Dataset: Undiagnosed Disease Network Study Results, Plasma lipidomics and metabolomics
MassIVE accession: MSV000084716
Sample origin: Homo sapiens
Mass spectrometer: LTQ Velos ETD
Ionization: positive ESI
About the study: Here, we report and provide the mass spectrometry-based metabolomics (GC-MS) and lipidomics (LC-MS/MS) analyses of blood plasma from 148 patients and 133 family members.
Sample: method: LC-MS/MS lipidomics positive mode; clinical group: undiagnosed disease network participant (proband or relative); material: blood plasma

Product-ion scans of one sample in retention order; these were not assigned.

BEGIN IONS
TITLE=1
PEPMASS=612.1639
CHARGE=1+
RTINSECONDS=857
123.041 3
147.066 19
149.045 75
167.055 9
207.031 6
210.135 3
221.085 8
223.064 53
225.043 13
254.226 3
266.999 5
281.051 72
283.262 3
285.011 7
297.082 8
299.062 46
341.018 8
355.071 100
359.028 8
373.080 3
385.266 3
400.985 26
418.996 8
427.209 3
458.974 4
475.004 22
563.488 2
END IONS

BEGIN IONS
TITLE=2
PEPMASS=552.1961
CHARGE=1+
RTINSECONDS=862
123.076 3
221.167 5
239.101 5
267.200 3
270.298 3
296.318 3
297.241 3
339.195 3
350.360 4
365.235 4
371.073 100
379.322 4
421.282 3
422.308 6
437.225 7
445.068 47
445.945 3
452.204 4
463.284 6
464.388 3
474.194 3
489.060 4
491.288 9
492.345 12
493.499 8
494.276 8
495.451 3
496.307 5
506.402 4
508.385 3
509.311 3
516.362 3
517.243 8
533.394 16
534.396 36
535.353 30
END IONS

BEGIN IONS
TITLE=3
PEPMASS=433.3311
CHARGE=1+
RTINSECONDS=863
99.127 27
109.099 2
127.059 90
141.119 94
149.056 13
167.086 6
255.158 2
261.239 3
275.120 95
279.193 3
289.079 100
293.128 50
303.311 3
307.153 36
312.752 2
313.371 4
319.173 4
320.987 7
323.022 9
323.885 2
333.198 3
345.199 6
356.243 2
357.276 2
370.419 2
371.272 3
373.207 12
375.245 5
377.124 6
387.278 6
397.354 5
398.296 5
405.280 4
415.267 62
416.246 48
417.019 3
END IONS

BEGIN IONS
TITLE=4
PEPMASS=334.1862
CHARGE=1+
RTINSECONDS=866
97.075 18
99.133 8
101.102 26
109.105 9
111.130 14
113.106 15
115.147 17
123.093 9
125.050 10
129.113 4
131.155 7
141.117 10
149.116 9
155.136 4
157.130 17
164.208 10
167.186 10
169.189 22
171.158 21
181.122 5
185.035 5
197.190 5
202.188 4
204.081 6
215.208 13
227.133 4
241.214 5
257.311 4
275.080 4
278.194 4
288.134 5
292.308 5
299.216 8
306.376 6
316.219 44
317.243 100
END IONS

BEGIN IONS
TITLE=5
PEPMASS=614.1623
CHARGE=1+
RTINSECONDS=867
93.892 11
133.086 27
179.933 9
198.933 11
223.064 80
224.011 13
225.059 23
281.051 47
282.054 14
283.050 35
285.010 11
299.062 38
300.058 13
301.061 28
355.070 57
356.070 41
357.068 100
370.328 12
418.418 10
420.885 10
457.044 8
497.116 9
512.882 11
611.588 10
END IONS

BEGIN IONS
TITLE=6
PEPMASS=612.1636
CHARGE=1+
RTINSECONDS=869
149.045 4
207.033 5
223.064 74
225.043 18
267.000 4
272.123 2
281.051 70
285.010 8
297.082 8
299.062 48
355.070 100
553.354 3
END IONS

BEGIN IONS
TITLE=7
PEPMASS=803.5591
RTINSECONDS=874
203.106 6
204.103 4
219.165 100
220.145 77
221.112 20
560.550 2
561.439 3
562.288 2
729.474 7
730.431 15
784.590 5
785.746 25
786.545 71
803.569 3
END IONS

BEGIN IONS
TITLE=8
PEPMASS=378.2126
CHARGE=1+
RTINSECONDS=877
99.080 67
101.119 28
109.124 12
111.084 45
113.152 42
115.077 49
121.146 8
123.112 38
124.104 9
125.100 19
137.163 13
139.182 7
141.118 26
142.136 16
155.178 17
157.093 46
191.016 10
193.165 9
195.210 10
227.142 7
231.270 8
248.202 42
301.267 7
317.388 15
318.224 26
319.145 9
320.255 15
332.206 6
333.228 7
334.393 7
342.360 14
343.238 21
359.314 11
360.280 100
361.226 99
363.087 12
END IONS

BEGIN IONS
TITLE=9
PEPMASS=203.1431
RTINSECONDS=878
119.137 16
133.167 17
135.095 12
143.034 77
145.132 17
147.084 25
157.081 20
161.112 100
162.043 22
175.170 75
184.161 5
185.128 76
END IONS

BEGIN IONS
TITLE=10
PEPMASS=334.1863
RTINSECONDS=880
97.084 30
113.095 22
115.154 26
123.051 11
125.140 4
127.139 4
139.137 5
149.162 15
155.162 4
157.163 25
167.135 14
169.147 30
171.120 26
187.182 7
200.997 3
203.180 4
204.233 12
211.046 5
215.220 23
218.254 4
232.211 4
246.311 4
257.085 3
258.118 3
267.297 10
269.222 7
274.147 17
288.254 4
289.186 4
290.274 5
292.146 5
299.198 20
306.308 5
316.199 62
317.176 100
325.255 6
END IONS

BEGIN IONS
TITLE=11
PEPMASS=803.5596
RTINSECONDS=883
91.998 3
94.900 2
110.957 3
112.131 3
141.014 3
175.154 3
184.073 29
219.174 100
220.178 76
221.181 20
377.265 3
416.213 3
453.474 3
END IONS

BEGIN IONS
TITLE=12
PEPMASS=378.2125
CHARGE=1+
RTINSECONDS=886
84.882 7
90.908 7
97.091 46
99.050 75
111.048 51
113.061 33
115.155 35
131.098 11
137.124 16
141.064 26
142.128 6
155.107 10
157.174 24
159.089 11
163.117 8
181.171 6
195.057 7
231.182 11
248.218 28
264.181 8
303.351 8
306.207 8
311.262 11
315.227 11
316.309 6
318.234 23
319.305 7
320.358 15
332.313 10
335.109 7
336.248 12
342.303 14
343.237 30
360.257 94
361.172 100
363.264 9
END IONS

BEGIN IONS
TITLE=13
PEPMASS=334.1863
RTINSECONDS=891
85.076 5
97.079 25
101.030 33
109.120 7
111.054 13
113.089 25
115.019 26
117.155 7
125.114 5
131.130 12
137.104 5
141.068 8
149.134 6
151.159 7
157.103 9
167.207 8
169.155 24
171.083 16
187.193 6
201.091 5
204.230 5
215.207 10
248.226 5
257.093 11
259.073 6
274.241 27
275.176 9
276.157 6
285.224 5
289.156 7
290.316 7
291.956 8
298.309 6
299.278 15
316.269 75
317.175 100
END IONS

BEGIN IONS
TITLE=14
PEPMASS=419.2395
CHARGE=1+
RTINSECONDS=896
109.101 2
149.024 15
263.902 2
335.834 3
360.839 100
END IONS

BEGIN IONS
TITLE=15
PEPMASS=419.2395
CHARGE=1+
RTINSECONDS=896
99.039 3
125.134 3
126.113 3
137.021 3
149.042 21
151.082 3
179.193 5
195.079 3
249.230 3
254.996 3
261.156 6
275.105 68
288.285 4
289.217 11
293.184 21
299.298 4
303.162 4
305.294 3
307.289 3
313.165 5
319.204 3
331.294 7
342.281 4
345.208 3
357.320 5
359.320 15
361.139 14
362.031 3
363.208 14
375.380 7
377.448 8
383.368 15
384.316 9
401.296 100
402.304 35
410.814 3
END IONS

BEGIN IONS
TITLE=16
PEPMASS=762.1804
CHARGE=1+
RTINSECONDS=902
579.112 2
631.447 4
632.490 2
655.208 7
702.316 2
727.122 21
743.767 7
744.586 29
745.202 100
746.219 2
END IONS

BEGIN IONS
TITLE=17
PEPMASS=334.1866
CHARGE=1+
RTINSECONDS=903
97.057 30
99.101 19
101.064 34
109.123 16
111.113 14
113.107 13
115.080 23
123.142 11
125.089 10
127.104 11
130.891 7
135.043 5
139.063 8
141.147 16
157.130 23
167.070 10
169.199 24
171.154 27
183.009 10
187.101 10
204.162 18
208.260 5
215.200 24
224.182 5
229.137 7
243.169 5
257.187 9
271.130 9
274.199 18
276.249 20
292.226 7
298.222 12
299.258 18
306.282 7
316.192 82
317.195 100
END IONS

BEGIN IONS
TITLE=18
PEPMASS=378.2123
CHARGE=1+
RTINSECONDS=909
99.064 67
101.076 23
109.103 8
113.120 29
115.033 57
123.126 23
129.086 7
131.157 10
137.119 10
141.086 34
142.174 9
155.182 8
157.113 39
159.098 12
179.093 6
191.110 8
195.205 17
227.238 10
231.115 6
231.826 8
248.234 30
289.297 6
301.243 11
304.275 9
311.205 6
317.971 19
319.105 6
320.132 12
325.038 7
332.689 11
333.398 8
336.393 7
342.287 9
343.328 22
360.318 100
361.263 73
END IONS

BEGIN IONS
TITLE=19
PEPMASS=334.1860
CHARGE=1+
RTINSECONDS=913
95.134 11
97.083 21
99.030 30
101.106 29
109.080 19
111.131 14
113.086 20
115.077 17
123.136 12
125.115 5
141.069 8
149.075 13
155.175 17
156.994 25
167.134 18
169.183 23
171.152 31
183.211 7
187.217 6
189.013 5
204.189 9
215.155 24
225.143 5
234.237 9
241.283 6
257.099 11
258.135 8
267.151 8
271.182 6
272.257 7
274.199 9
274.958 8
288.114 6
299.218 14
316.244 100
317.160 100
END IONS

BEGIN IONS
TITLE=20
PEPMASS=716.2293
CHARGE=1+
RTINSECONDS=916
147.066 3
149.045 12
163.061 3
207.032 3
221.084 5
223.064 15
225.043 10
237.079 63
266.999 10
281.051 23
285.010 29
297.082 3
299.062 20
311.099 3
341.018 44
355.070 100
359.029 36
371.101 6
415.036 3
429.089 15
END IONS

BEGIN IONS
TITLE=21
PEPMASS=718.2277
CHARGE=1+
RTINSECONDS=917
129.141 7
133.086 7
145.050 6
149.045 18
170.893 7
184.074 23
223.063 20
225.044 14
237.079 95
238.080 23
239.077 22
266.997 15
281.051 25
282.051 9
283.050 16
285.009 39
287.008 20
299.060 19
300.061 11
301.056 12
341.017 37
342.019 28
343.017 49
355.070 98
356.072 50
357.068 100
359.029 31
360.030 19
361.026 35
389.789 7
419.435 6
429.089 9
430.090 8
431.086 23
465.197 6
577.974 6
END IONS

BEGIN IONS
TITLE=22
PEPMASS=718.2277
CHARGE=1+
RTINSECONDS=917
223.081 3
281.138 4
283.123 2
297.088 3
299.040 5
355.063 6
356.052 4
357.075 7
371.164 7
372.135 6
373.180 11
429.064 15
430.090 15
431.104 34
445.132 11
446.157 9
447.154 26
521.185 6
653.110 10
667.192 3
668.344 15
669.219 100
682.401 3
683.255 38
700.621 4
701.562 3
END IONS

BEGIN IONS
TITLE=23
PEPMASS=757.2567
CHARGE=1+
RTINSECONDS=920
311.195 23
325.186 24
353.319 24
383.024 16
397.359 27
413.311 18
425.325 17
439.257 19
454.478 15
455.292 26
457.097 20
471.326 19
483.227 29
495.331 16
497.397 16
511.373 21
513.248 28
539.479 14
541.299 20
553.225 20
569.368 38
571.469 16
627.405 84
643.400 32
669.598 40
681.463 24
683.533 32
696.852 21
697.561 64
698.539 36
699.457 23
713.326 17
722.549 20
738.663 32
739.629 100
748.428 18
END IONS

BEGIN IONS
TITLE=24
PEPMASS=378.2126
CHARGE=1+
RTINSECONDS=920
85.117 10
95.063 17
97.087 31
101.133 18
109.080 9
111.042 19
113.088 28
115.114 42
121.112 7
123.161 33
125.155 12
137.156 20
139.144 6
141.124 20
142.119 13
151.129 9
155.199 7
157.049 44
171.147 9
179.201 8
191.207 6
195.154 13
197.091 5
213.197 7
231.104 12
248.151 28
250.175 5
280.228 5
315.242 5
317.659 10
318.361 7
320.284 10
342.073 24
343.218 18
360.221 83
361.261 100
END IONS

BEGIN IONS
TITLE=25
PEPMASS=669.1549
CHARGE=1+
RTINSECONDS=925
221.141 3
237.096 3
283.231 5
295.130 2
311.297 7
351.132 2
367.140 2
369.315 2
425.218 3
436.001 17
439.315 2
539.270 9
548.841 3
550.859 2
563.073 18
579.089 41
581.326 4
595.324 3
609.253 5
610.339 3
611.308 5
637.116 16
651.100 100
652.179 12
660.208 3
END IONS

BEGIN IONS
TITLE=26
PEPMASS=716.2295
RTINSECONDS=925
138.046 2
149.045 4
175.896 2
184.073 14
221.087 3
223.063 7
237.079 45
247.219 3
267.000 6
281.051 14
285.009 11
297.083 5
299.061 14
311.120 3
341.018 29
355.070 100
359.028 25
366.900 3
371.099 13
429.089 30
577.371 3
END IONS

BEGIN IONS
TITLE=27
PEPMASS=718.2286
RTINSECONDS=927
184.085 8
225.150 4
267.081 3
279.116 3
297.106 3
355.171 5
357.123 4
371.101 6
372.150 4
373.100 7
404.235 4
429.048 11
430.181 13
431.073 30
435.282 2
444.997 10
446.140 9
447.171 18
520.180 3
521.156 4
587.331 4
588.576 3
652.161 4
653.255 7
657.396 5
658.586 6
659.533 2
667.680 6
669.078 100
682.472 4
683.240 41
699.500 4
700.592 13
701.558 12
709.151 3
710.139 4
END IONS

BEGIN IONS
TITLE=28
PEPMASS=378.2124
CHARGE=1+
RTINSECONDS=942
85.113 16
95.125 22
97.072 37
99.041 63
100.100 10
101.038 23
109.147 13
111.142 35
113.103 33
115.101 42
123.114 29
125.129 13
131.027 12
141.106 38
142.094 19
151.086 13
155.125 11
157.151 45
159.155 12
171.137 21
185.118 9
195.204 16
231.288 10
248.215 32
250.236 10
290.202 17
291.235 11
318.220 22
332.086 17
342.210 19
343.269 26
359.421 21
360.278 96
361.276 100
369.247 45
369.886 30
END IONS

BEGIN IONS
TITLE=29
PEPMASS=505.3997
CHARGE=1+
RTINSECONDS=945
137.128 3
221.131 2
223.199 2
233.098 2
279.286 3
281.182 5
282.017 4
283.173 12
297.243 2
300.201 1
331.165 3
333.349 2
335.356 2
351.093 2
361.406 2
374.242 4
377.339 2
391.350 4
405.281 5
416.110 2
417.244 10
420.084 2
428.376 3
429.354 2
443.353 2
445.446 6
447.268 11
459.329 3
461.321 5
469.453 5
470.288 4
473.508 2
487.426 34
488.400 16
496.805 4
505.396 100
END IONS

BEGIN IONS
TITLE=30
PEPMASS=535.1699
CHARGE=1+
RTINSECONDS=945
261.907 5
263.902 3
302.909 19
304.905 10
320.920 19
322.915 10
358.844 18
374.838 3
392.849 4
416.852 4
417.858 83
433.852 13
434.861 8
451.863 12
475.874 12
476.870 100
END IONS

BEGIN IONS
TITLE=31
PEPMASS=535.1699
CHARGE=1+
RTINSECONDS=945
181.222 2
291.226 3
307.238 5
317.357 2
323.129 3
325.195 2
362.357 2
377.349 2
379.318 2
403.306 4
405.299 9
416.967 5
417.877 72
419.231 2
431.332 2
435.275 2
441.380 2
446.736 3
447.382 5
461.166 2
473.487 3
474.417 2
475.776 81
477.016 100
489.395 2
491.400 4
493.833 5
494.895 17
495.900 6
499.501 5
500.395 3
512.879 3
516.494 18
517.397 44
518.303 12
526.621 4
END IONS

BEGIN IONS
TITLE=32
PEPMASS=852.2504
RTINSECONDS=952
281.064 3
282.993 6
297.090 2
355.089 17
356.185 8
357.152 11
371.175 10
372.186 5
373.214 7
429.223 4
430.151 3
431.123 4
445.190 9
446.159 4
447.130 8
503.224 4
504.312 3
505.231 7
521.238 4
570.560 2
577.158 4
578.380 4
579.179 8
792.681 2
801.374 3
815.311 4
816.519 26
817.318 100
END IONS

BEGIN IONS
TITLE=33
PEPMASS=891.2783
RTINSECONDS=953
282.982 25
302.825 30
385.329 22
441.380 39
515.320 23
542.507 23
545.344 27
560.576 26
570.730 27
602.467 22
609.660 38
629.464 30
631.437 62
647.304 23
649.356 24
673.105 59
687.482 34
688.740 23
701.445 49
719.419 29
729.565 24
745.669 28
760.369 26
761.469 72
787.474 29
802.599 34
803.279 23
816.845 26
817.629 39
831.364 100
842.806 22
853.346 24
854.873 27
855.596 43
872.746 67
873.569 58
END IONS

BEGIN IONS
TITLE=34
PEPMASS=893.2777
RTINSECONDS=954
403.275 13
427.450 12
443.366 14
489.431 16
519.255 13
561.370 13
575.536 15
577.597 13
591.475 16
607.368 33
609.535 21
620.096 12
633.482 22
669.719 19
674.570 12
689.723 20
705.590 20
747.433 24
761.668 20
763.552 62
777.563 19
787.456 18
790.701 14
791.711 19
806.336 18
819.795 27
832.616 42
833.616 35
837.757 22
841.931 15
849.638 24
858.162 22
858.781 18
864.635 13
874.724 25
875.713 100
END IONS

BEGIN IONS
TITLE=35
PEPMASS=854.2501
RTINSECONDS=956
115.917 37
121.162 37
160.056 39
184.074 100
357.069 91
557.984 45
571.619 31
END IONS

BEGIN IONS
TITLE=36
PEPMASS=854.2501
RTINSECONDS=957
281.159 4
283.085 5
299.089 3
355.071 11
356.141 9
357.146 22
358.185 4
359.050 6
371.201 3
372.279 3
373.188 8
374.823 5
430.161 3
431.123 5
433.235 3
445.246 3
446.271 5
447.238 9
448.244 4
449.109 10
505.299 3
506.463 3
507.197 8
522.256 4
579.146 5
580.221 4
581.198 10
724.501 3
794.434 3
803.117 5
816.620 3
817.482 7
818.705 51
819.357 100
836.663 4
837.759 4
END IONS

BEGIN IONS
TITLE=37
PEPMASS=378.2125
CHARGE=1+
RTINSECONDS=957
97.045 29
99.083 47
101.140 29
109.067 14
111.057 24
113.106 39
115.148 30
123.129 18
131.062 9
133.126 5
137.126 11
139.151 7
141.154 25
142.130 16
157.040 29
171.062 9
174.118 5
191.184 7
195.106 6
206.213 6
223.206 6
231.228 11
248.222 18
249.282 6
290.324 13
311.291 6
315.209 11
317.353 6
318.245 19
327.093 5
342.344 9
343.252 25
360.308 100
361.255 61
363.241 12
369.171 5
END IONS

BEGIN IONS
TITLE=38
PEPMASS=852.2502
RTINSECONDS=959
267.094 2
281.045 3
283.086 3
297.224 2
354.999 15
356.044 7
357.048 10
371.120 7
372.147 3
373.179 4
429.051 3
430.126 4
431.077 3
445.247 6
446.203 3
447.104 6
503.086 3
504.111 2
505.167 7
521.159 3
577.143 3
578.229 2
579.096 6
792.397 2
800.533 2
801.318 2
815.996 10
817.124 100
END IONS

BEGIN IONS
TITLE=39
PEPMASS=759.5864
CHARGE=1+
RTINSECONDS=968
184.088 40
281.191 20
282.075 30
387.219 17
397.404 13
427.265 12
429.167 29
430.170 13
483.666 13
501.529 15
503.158 29
504.291 26
505.337 16
510.536 13
543.376 13
545.375 14
570.677 25
574.652 17
608.577 13
618.880 17
629.517 61
640.216 17
641.220 13
671.592 13
685.334 13
699.526 71
700.582 97
701.494 52
707.560 15
723.578 18
724.561 24
729.740 34
741.806 100
742.683 39
750.276 12
751.183 14
END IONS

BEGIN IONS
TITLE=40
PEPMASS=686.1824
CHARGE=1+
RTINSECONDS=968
149.045 3
207.033 4
223.064 48
225.043 14
267.000 8
281.052 40
285.010 17
297.083 5
299.062 30
341.019 13
355.071 100
359.029 10
371.102 4
429.089 14
END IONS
